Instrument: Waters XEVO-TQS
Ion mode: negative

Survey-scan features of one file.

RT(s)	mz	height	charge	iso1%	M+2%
171	196.502	1.8e7	-	-	-
283	262.713	1.3e8	-	-	-
283	262.649	1.3e8	-	-	-
283	262.585	1.3e8	-	-	-
283	262.841	1.3e8	-	-	-
283	262.521	1.3e8	-	-	-
283	262.905	1.3e8	-	-	-
283	263.289	1.3e8	-	-	-
283	263.225	1.3e8	-	-	-
283	263.161	1.3e8	-	-	-
283	263.097	1.3e8	-	-	-
283	262.969	1.3e8	-	-	-
283	262.457	1.3e8	-	-	-
283	263.353	1.1e8	-	-	-
283	263.417	7.3e7	-	-	-
283	262.393	5.4e7	-	-	-
283	263.481	3.7e7	-	-	-
283	263.545	2.5e7	-	-	-
283	263.609	1.8e7	-	-	-
285	262.777	1.3e8	-	-	-
285	263.033	1.3e8	-	-	-
285	268.860	3.9e7	-	-	-
285	268.796	3.8e7	-	-	-
285	269.052	3.7e7	-	-	-
285	268.732	3.6e7	-	-	-
285	268.924	3.5e7	-	-	-
285	268.988	3.3e7	-	-	-
285	269.116	3.3e7	-	-	-
285	269.180	3.0e7	-	-	-
285	268.668	2.9e7	-	-	-
285	268.604	2.9e7	-	-	-
285	269.244	2.8e7	-	-	-
285	268.540	2.6e7	-	-	-
285	269.308	2.3e7	-	-	-
304	262.905	3.0e7	-	-	-
304	262.969	2.7e7	-	-	-
304	262.841	2.6e7	-	-	-
304	262.713	2.5e7	-	-	-
304	262.585	2.2e7	-	-	-
304	263.225	2.2e7	-	-	-
322	318.804	2.9e7	-	-	-
322	319.124	2.7e7	-	-	-
322	318.996	2.7e7	-	-	-
322	319.188	2.5e7	-	-	-
322	319.060	2.5e7	-	-	-
322	318.740	2.4e7	-	-	-
322	318.932	2.4e7	-	-	-
322	318.612	2.2e7	-	-	-
322	318.676	2.2e7	-	-	-
322	318.868	2.1e7	-	-	-
322	319.252	1.9e7	-	-	-
336	368.874	7.8e7	-	-	-
336	368.810	7.6e7	-	-	-
336	368.746	7.2e7	-	-	-
336	369.130	7.2e7	-	-	-
336	369.066	7.2e7	-	-	-
336	368.938	7.1e7	-	-	-
336	369.194	6.6e7	-	-	-
336	368.682	6.5e7	-	-	-
336	369.002	6.5e7	-	-	-
336	368.618	5.9e7	-	-	-
336	369.258	5.7e7	-	-	-
336	368.554	5.7e7	-	-	-
336	368.490	4.5e7	-	-	-
336	369.322	4.4e7	-	-	-
336	368.426	2.9e7	-	-	-
336	412.796	2.9e7	-	-	-
336	413.117	2.9e7	-	-	-
336	369.386	2.8e7	-	-	-
336	412.860	2.8e7	-	-	-
336	412.989	2.5e7	-	-	-
336	413.052	2.5e7	-	-	-
336	412.924	2.4e7	-	-	-
336	412.732	2.4e7	-	-	-
336	412.668	2.3e7	-	-	-
336	412.604	2.3e7	-	-	-
336	412.540	2.1e7	-	-	-
336	413.181	2.1e7	-	-	-
353	418.751	4.7e7	-	-	-
359	169.158	3.6e7	-	-	-
359	169.222	3.4e7	-	-	-
359	168.646	3.3e7	-	-	-
359	169.287	2.6e7	-	-	-
361	168.838	3.9e7	-	-	-
363	169.094	3.7e7	-	-	-
365	297.546	1.3e8	-	-	-
365	297.610	1.1e8	-	-	-
365	296.585	1.0e8	-	-	-
365	298.122	8.6e7	-	-	-
365	297.674	8.3e7	-	-	-
365	298.250	8.3e7	-	-	-
365	298.058	7.8e7	-	-	-
365	297.994	7.8e7	-	-	-
365	298.186	7.7e7	-	-	-
365	297.930	7.6e7	-	-	-
365	298.314	7.6e7	-	-	-
365	297.802	7.5e7	-	-	-
365	297.866	7.5e7	-	-	-
365	297.738	6.9e7	-	-	-
365	298.378	6.3e7	-	-	-
365	298.506	4.5e7	-	-	-
365	299.083	3.5e7	-	-	-
365	299.211	3.4e7	-	-	-
365	298.570	3.3e7	-	-	-
365	299.019	3.2e7	-	-	-
365	299.339	2.7e7	-	-	-
365	298.890	2.7e7	-	-	-
365	298.698	2.7e7	-	-	-
365	298.954	2.7e7	-	-	-
365	299.403	2.3e7	-	-	-
365	296.521	2.0e7	-	-	-
365	299.467	1.9e7	-	-	-
367	296.649	1.3e8	-	-	-
367	296.713	1.3e8	-	-	-
367	296.777	1.3e8	-	-	-
367	296.841	1.3e8	-	-	-
367	296.906	1.3e8	-	-	-
367	297.482	1.3e8	-	-	-
367	297.418	1.3e8	-	-	-
367	296.970	1.3e8	-	-	-
367	297.034	1.3e8	-	-	-
367	297.354	1.3e8	-	-	-
367	297.226	1.3e8	-	-	-
367	297.098	1.3e8	-	-	-
367	297.162	1.3e8	-	-	-
367	297.290	1.3e8	-	-	-
371	174.794	1.0e8	-	-	-
371	174.858	1.0e8	-	-	-
371	174.986	9.9e7	-	-	-
371	175.050	9.8e7	-	-	-
371	175.114	9.6e7	-	-	-
371	174.922	9.5e7	-	-	-
371	174.666	9.2e7	-	-	-
371	175.178	9.1e7	-	-	-
371	174.730	8.9e7	-	-	-
371	174.602	8.7e7	-	-	-
371	174.538	8.1e7	-	-	-
371	174.474	7.1e7	-	-	-
371	175.242	6.4e7	-	-	-
371	175.306	4.0e7	-	-	-
371	304.717	3.1e7	-	-	-
371	304.653	3.1e7	-	-	-
371	304.845	3.0e7	-	-	-
371	304.973	3.0e7	-	-	-
371	305.165	2.8e7	-	-	-
371	305.101	2.6e7	-	-	-
371	175.370	2.3e7	-	-	-
371	147.065	2.2e7	-	-	-
371	146.745	2.0e7	-	-	-
371	304.461	2.0e7	-	-	-
371	146.809	1.9e7	-	-	-
373	174.409	5.9e7	-	-	-
373	305.037	2.9e7	-	-	-
373	304.781	2.9e7	-	-	-
373	304.909	2.9e7	-	-	-
373	304.589	2.7e7	-	-	-
373	304.525	2.2e7	-	-	-
373	305.229	2.1e7	-	-	-
375	113.125	5.8e7	-	-	-
375	112.997	5.6e7	-	-	-
375	113.189	5.4e7	-	-	-
375	112.868	5.2e7	-	-	-
375	183.311	5.2e7	-	-	-
375	112.612	4.0e7	-	-	-
377	311.376	1.3e8	-	-	-
377	311.312	1.3e8	-	-	-
377	311.697	1.3e8	-	-	-
377	311.953	1.3e8	-	-	-
377	311.440	1.3e8	-	-	-
377	311.504	1.3e8	-	-	-
377	310.800	1.3e8	-	-	-
377	310.864	1.3e8	-	-	-
377	310.608	1.3e8	-	-	-
377	310.928	1.3e8	-	-	-
377	310.992	1.3e8	-	-	-
377	311.056	1.3e8	-	-	-
377	310.736	1.3e8	-	-	-
377	310.672	1.3e8	-	-	-
377	311.248	1.3e8	-	-	-
377	312.209	1.3e8	-	-	-
377	312.273	1.3e8	-	-	-
377	311.120	1.3e8	-	-	-
377	312.337	1.3e8	-	-	-
377	311.184	1.3e8	-	-	-
377	312.017	1.3e8	-	-	-
377	312.081	1.3e8	-	-	-
377	312.145	1.3e8	-	-	-
377	311.825	1.3e8	-	-	-
377	311.889	1.3e8	-	-	-
377	312.401	1.3e8	-	-	-
377	311.761	1.3e8	-	-	-
377	312.465	1.3e8	-	-	-
377	312.529	1.0e8	-	-	-
377	183.054	9.7e7	-	-	-
377	182.670	9.6e7	-	-	-
377	182.926	9.5e7	-	-	-
377	182.862	9.4e7	-	-	-
377	182.990	9.2e7	-	-	-
377	182.734	9.1e7	-	-	-
377	183.118	9.1e7	-	-	-
